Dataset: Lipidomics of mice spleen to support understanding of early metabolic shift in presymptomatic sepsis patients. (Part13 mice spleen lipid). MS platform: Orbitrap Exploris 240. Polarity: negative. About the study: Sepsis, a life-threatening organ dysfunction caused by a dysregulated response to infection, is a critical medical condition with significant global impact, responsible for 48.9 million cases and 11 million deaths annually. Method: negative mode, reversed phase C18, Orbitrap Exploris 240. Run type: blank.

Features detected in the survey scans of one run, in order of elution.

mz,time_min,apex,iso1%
1137.247,10.58,2.3e5,-
1069.216,10.58,2.2e5,-
1109.179,10.58,2.1e5,104
1080.171,10.58,2.1e5,-
803.196,10.58,2.1e5,-
1030.173,10.58,1.7e5,-
1094.240,10.59,1.1e6,-
1128.173,10.59,5.9e5,-
1141.085,10.59,4.8e5,-
1146.198,10.59,2.6e5,-
951.142,10.59,2.3e5,73
1073.147,10.59,1.5e5,-
1146.084,10.60,4.1e5,72
1139.230,10.60,2.5e5,-
1048.236,10.60,2.3e5,-
1059.230,10.60,2.0e5,103
1112.102,10.61,2.8e5,-
1176.152,10.61,2.0e5,-
1166.120,10.62,5.8e5,62
1130.113,10.62,4.6e5,-
1070.144,10.62,2.4e5,-
1115.218,10.62,1.9e5,-
641.106,10.62,1.9e5,-
595.101,10.63,7.3e5,49
1026.147,10.63,5.1e5,85
1165.121,10.63,4.2e5,-
1128.114,10.63,3.3e5,-
955.122,10.63,2.8e5,49
1029.167,10.63,2.1e5,-
1138.238,10.63,2.0e5,-
1079.167,10.63,1.7e5,-
953.126,10.66,2.3e5,-
1192.157,10.66,1.3e5,-
1110.179,10.66,1.2e5,-
1129.110,10.67,4.5e5,-
970.195,10.67,2.0e5,-
944.186,10.67,1.5e5,-
989.047,10.67,1.2e5,-
223.022,10.67,1.1e5,-
421.226,10.67,1.1e5,-
1102.116,10.68,2.6e5,-
1184.127,10.68,1.5e5,-
1137.147,10.69,1.1e5,-
1140.082,10.70,4.2e5,-
1160.147,10.70,1.2e5,-
977.157,10.70,1.1e5,-
878.142,10.71,1.2e5,-
978.159,10.71,1.2e5,64
1133.123,10.71,1.1e5,-
996.089,10.72,2.0e5,50
1127.111,10.72,1.7e5,-
967.194,10.74,5.6e5,-
875.145,10.74,2.9e5,-
877.142,10.74,2.0e5,-
1012.200,10.74,1.3e5,91
893.155,10.75,6.8e5,89
969.190,10.75,2.0e5,-
1011.199,10.75,1.3e5,-
1058.060,10.75,1.2e5,78
1151.119,10.75,1.0e5,81
965.195,10.76,6.4e5,-
966.195,10.79,6.4e5,-
1136.064,10.79,3.0e5,81
803.104,10.79,2.5e5,67
876.145,10.79,2.5e5,-
1148.088,10.79,1.9e5,56
1138.064,10.80,4.5e5,71
1128.034,10.80,1.8e5,69
1126.039,10.80,1.2e5,69
978.017,10.94,2.2e5,73
977.020,10.94,1.1e5,-
988.046,10.95,4.4e5,-
979.151,10.95,1.3e5,54
986.048,10.97,3.7e5,76
976.019,10.97,1.5e5,-
996.077,10.97,1.5e5,92
989.046,10.98,3.1e5,80
977.152,10.98,1.7e5,79
953.122,11.02,2.2e5,-
955.121,11.02,1.7e5,59
1072.167,11.05,2.1e5,100
954.122,11.05,1.8e5,-
1071.168,11.09,2.0e5,-
1152.026,11.09,1.2e5,-
231.917,11.19,1.4e5,-
1189.001,11.23,1.3e5,105
1196.031,11.24,2.4e5,107
1208.059,11.24,1.1e5,-
1198.029,11.25,3.7e5,78
204.974,11.25,1.2e5,-
1025.161,11.26,9.5e5,93
1188.001,11.26,1.7e5,-
1071.170,11.38,2.1e5,92
257.819,11.40,1.8e5,-
1074.167,11.43,1.2e5,56
1070.114,11.44,1.2e5,55
977.152,11.46,9.7e5,78
229.874,11.46,1.6e5,-
863.183,11.46,1.4e5,-
996.077,11.47,1.0e6,81
256.955,11.47,2.9e5,-
1002.098,11.47,2.5e5,68
1001.076,11.47,1.8e5,-
1007.105,11.47,1.8e5,88
1010.127,11.48,2.9e5,82
949.157,11.48,2.1e5,78
815.178,11.48,1.4e5,-
983.012,11.48,1.3e5,-
1009.050,11.48,1.1e5,74
984.059,11.49,1.2e5,90
978.017,11.50,1.0e6,64
976.019,11.50,6.5e5,79
1006.104,11.50,2.5e5,-
861.183,11.50,2.0e5,77
816.179,11.51,1.3e5,-
341.049,11.55,2.2e5,-
1152.025,11.76,1.3e5,90
1027.160,11.86,5.9e5,62
217.866,11.87,2.4e5,-
221.025,11.87,2.0e5,-
209.834,11.87,1.9e5,-
1188.001,11.87,1.4e5,94
207.837,11.88,5.7e5,-
205.840,11.88,5.6e5,-
1198.029,11.88,2.8e5,79
1196.032,11.88,1.7e5,104
1026.162,11.89,6.1e5,-
219.845,11.95,6.3e5,-
221.889,11.96,1.4e5,-
1148.109,12.05,1.3e5,65
965.194,12.15,3.3e5,87
1029.193,12.15,2.5e5,87
1002.172,12.15,2.1e5,-
1082.189,12.15,1.4e5,62
1110.127,12.15,1.3e5,90
215.868,12.16,3.6e5,-
1126.035,12.16,2.0e5,92
968.193,12.16,2.0e5,53
1011.200,12.17,1.0e6,98
1092.058,12.17,4.5e5,82
1128.035,12.17,3.8e5,69
1079.188,12.17,2.5e5,83
1127.168,12.17,2.5e5,96
893.155,12.17,2.3e5,83
1138.063,12.18,5.4e5,80
1136.065,12.18,4.0e5,85
1100.089,12.18,3.6e5,102
1090.060,12.18,3.2e5,96
1003.170,12.18,2.7e5,69
1001.171,12.18,2.4e5,-
203.087,12.18,1.6e5,-
1102.088,12.19,4.1e5,67
967.194,12.19,2.7e5,-
953.121,12.19,1.3e5,86
255.822,12.20,1.9e5,-
1031.191,12.20,1.4e5,65
1096.055,12.20,1.1e5,65
1072.107,12.22,1.3e5,65
1060.067,12.22,1.2e5,92
1070.110,12.22,1.1e5,89
1062.065,12.23,1.5e5,79
303.939,12.26,1.7e5,-
1025.161,12.27,9.1e5,96
1198.029,12.27,2.9e5,79
1196.031,12.27,1.8e5,108
1028.159,12.30,5.0e5,54
1187.998,12.31,1.3e5,80
1243.075,12.34,1.2e5,85
1231.197,12.35,1.1e5,84
1241.078,12.37,1.1e5,-
229.920,12.39,2.1e5,-
1242.075,12.39,1.4e5,-
221.842,12.42,4.1e5,-
1068.201,12.56,1.3e5,-
1057.157,12.58,8.5e5,-
1064.187,12.58,4.0e5,-
1066.185,12.58,2.5e5,37
1059.161,12.58,2.2e5,-
1061.094,12.58,1.2e5,-
1041.090,12.60,3.1e5,37
1051.119,12.60,2.6e5,42
1068.132,12.60,1.6e5,-
1007.235,12.60,1.6e5,95
1043.135,12.60,1.2e5,-
1055.156,12.61,1.2e6,-
1058.157,12.61,4.8e5,-
1069.131,12.61,2.3e5,64
1029.158,12.61,1.8e5,43
1060.167,12.61,1.6e5,36
1069.206,12.61,1.3e5,-
1096.107,12.61,1.3e5,-
1105.137,12.61,1.2e5,-
1026.162,12.62,4.7e5,98
1065.188,12.62,3.1e5,-
1059.092,12.62,2.3e5,69
1160.053,12.62,1.9e5,-
1049.122,12.63,1.1e6,59
1040.091,12.63,6.3e5,-
1152.024,12.63,2.6e5,81
1067.125,12.63,2.2e5,-
